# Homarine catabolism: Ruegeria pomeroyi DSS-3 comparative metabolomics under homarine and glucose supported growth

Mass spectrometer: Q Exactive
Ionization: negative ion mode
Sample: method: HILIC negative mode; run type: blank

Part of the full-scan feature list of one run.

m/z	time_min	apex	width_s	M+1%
262.9076	14.88	3.9e4	11	-
61.0270	14.88	3.2e4	8	-
95.9789	14.89	3.6e5	25	-
175.0240	14.89	2.3e5	12	-
96.9836	14.89	7.8e4	51	-
242.9042	14.89	3.8e4	7	-
126.0297	14.89	3.1e4	8	-
234.9321	14.91	3.5e4	11	-
128.0091	14.91	3.4e4	31	-
226.8405	14.91	3.2e4	7	-
313.9308	14.91	3.1e4	7	-
93.0333	14.93	1.4e5	12	-
84.0191	14.93	4.9e4	14	-
318.8481	14.93	3.7e4	14	-
228.0696	14.93	3.3e4	25	-
209.0087	14.94	4.5e4	10	-
76.9901	14.94	3.7e4	14	-
91.0208	14.96	1.3e5	52	-
72.9918	14.96	3.4e4	11	-
80.0105	14.99	6.9e4	51	-
82.0479	14.99	3.8e4	11	-
240.8705	15.01	1.5e5	28	-
236.8701	15.01	7.6e4	25	-
165.0185	15.01	6.1e4	34	-
316.8480	15.01	3.3e4	8	-
61.0358	15.03	1.0e5	9	-
156.8940	15.03	4.2e4	21	-
157.0112	15.03	3.9e4	13	-
239.8710	15.04	7.2e4	24	-
162.8925	15.04	6.3e4	23	-
160.0620	15.04	4.3e4	7	-
160.8919	15.04	3.9e4	23	-
71.0126	15.04	3.7e4	11	-
238.8698	15.06	1.2e5	25	-
234.8718	15.06	1.0e5	27	-
82.9597	15.06	3.9e4	19	-
119.0602	15.07	5.2e4	24	-
161.0824	15.07	4.9e4	14	-
184.0620	15.07	4.7e4	18	-
193.0724	15.07	4.0e4	9	-
135.0553	15.07	4.0e4	15	-
120.0192	15.07	4.0e4	15	-
185.0823	15.07	4.0e4	14	-
201.0774	15.07	4.0e4	9	-
84.0272	15.07	3.6e4	15	-
159.8930	15.09	3.7e4	27	-
237.8709	15.11	1.2e5	25	-
129.0546	15.11	4.5e4	20	-
210.0780	15.11	3.7e4	15	-
61.0162	15.12	1.1e5	8	-
272.8832	15.12	5.2e4	30	-
146.0543	15.12	3.1e4	10	-
61.1153	15.16	1.1e5	25	-
98.9656	15.17	5.0e4	18	-
283.6296	15.17	3.4e4	57	-
242.8727	15.19	6.7e4	24	-
94.0285	15.19	5.8e4	16	-
203.0932	15.19	3.9e4	9	-
174.0665	15.19	3.8e4	5	-
72.9918	15.19	3.7e4	8	-
242.9041	15.19	3.4e4	13	-
77.9683	15.22	4.9e4	18	-
76.9901	15.23	3.5e4	14	-
214.0813	15.25	9.5e4	9	-
107.0371	15.25	3.2e4	6	-
228.0887	15.28	3.4e4	27	-
100.0028	15.30	4.0e4	31	-
61.0021	15.31	6.5e4	6	-
226.8381	15.31	3.9e4	38	-
157.0110	15.31	3.5e4	9	-
61.1153	15.33	1.2e5	44	-
227.2014	15.33	3.5e4	27	-
115.0024	15.35	4.0e4	24	-
101.0231	15.36	8.4e4	4	-
135.0189	15.38	3.2e4	8	-
65.0132	15.39	3.5e5	14	-
111.0188	15.39	1.0e5	31	-
140.0455	15.39	7.0e4	17	-
67.0289	15.39	6.9e4	34	-
216.0886	15.39	6.3e4	10	-
76.9868	15.39	4.6e4	16	-
161.0824	15.39	4.0e4	10	-
183.0669	15.39	3.8e4	9	-
191.0568	15.39	3.3e4	11	-
156.0557	15.39	3.1e4	17	-
173.0823	15.41	7.3e4	9	-
134.0713	15.41	5.7e4	70	-
76.0027	15.41	4.1e4	8	-
204.9126	15.42	5.4e4	30	-
200.0572	15.42	3.6e4	19	-
75.9933	15.42	3.5e4	9	-
68.0130	15.44	3.4e5	34	-
95.9789	15.44	3.2e5	56	-
138.0662	15.44	1.2e5	31	-
110.0236	15.44	4.3e4	12	-
112.0391	15.44	4.1e4	23	-
129.0545	15.46	4.9e4	5	-
188.9387	15.47	7.8e4	173	-
195.9052	15.47	7.2e4	52	-
164.0820	15.47	4.3e4	38	-
